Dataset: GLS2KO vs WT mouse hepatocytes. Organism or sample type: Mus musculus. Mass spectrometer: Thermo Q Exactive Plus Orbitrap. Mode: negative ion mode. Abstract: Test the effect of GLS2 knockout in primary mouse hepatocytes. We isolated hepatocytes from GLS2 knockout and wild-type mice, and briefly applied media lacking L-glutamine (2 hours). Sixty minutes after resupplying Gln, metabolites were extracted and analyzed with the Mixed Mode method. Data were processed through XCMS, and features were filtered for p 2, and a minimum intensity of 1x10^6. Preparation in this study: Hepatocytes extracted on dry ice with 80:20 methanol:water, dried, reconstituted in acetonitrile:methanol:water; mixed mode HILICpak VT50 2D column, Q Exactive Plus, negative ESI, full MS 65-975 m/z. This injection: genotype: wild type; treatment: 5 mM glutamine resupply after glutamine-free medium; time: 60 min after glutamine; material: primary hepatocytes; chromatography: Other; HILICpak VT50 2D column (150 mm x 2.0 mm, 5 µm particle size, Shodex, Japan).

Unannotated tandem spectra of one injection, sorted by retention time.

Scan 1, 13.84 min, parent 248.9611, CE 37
(98.9494,999)
(112.9862,56)
(126.9055,88)

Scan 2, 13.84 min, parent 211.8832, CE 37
(72.2721,66)
(126.9053,999)

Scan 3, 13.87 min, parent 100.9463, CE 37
(84.9515,44)
(100.9464,999)

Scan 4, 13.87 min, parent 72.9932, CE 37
(72.9933,999)
(73.0920,667)

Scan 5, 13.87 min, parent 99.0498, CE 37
(82.9543,999)

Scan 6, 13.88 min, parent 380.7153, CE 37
(126.9053,999)
(380.7157,120)

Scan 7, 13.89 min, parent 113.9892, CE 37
(52.4216,806)
(72.9865,999)
(81.2623,879)
(91.4016,944)
(94.0202,991)
(95.1200,894)
(96.2438,830)
(105.2266,867)

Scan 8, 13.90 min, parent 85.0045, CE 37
(72.3887,236)
(85.0048,999)

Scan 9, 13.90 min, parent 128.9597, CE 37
(53.3495,764)
(55.8445,832)
(60.0568,745)
(60.7178,758)
(63.1407,753)
(72.4431,999)
(76.4148,720)
(83.9826,785)
(96.9309,866)
(108.2241,835)

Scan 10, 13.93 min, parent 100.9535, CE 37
(84.9514,999)

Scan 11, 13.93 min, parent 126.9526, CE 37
(126.9054,999)
(127.0517,8)

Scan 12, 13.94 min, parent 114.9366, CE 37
(67.4642,13)
(71.9071,21)
(71.9108,35)
(77.7219,16)
(87.2588,17)
(95.3404,16)
(114.9366,999)
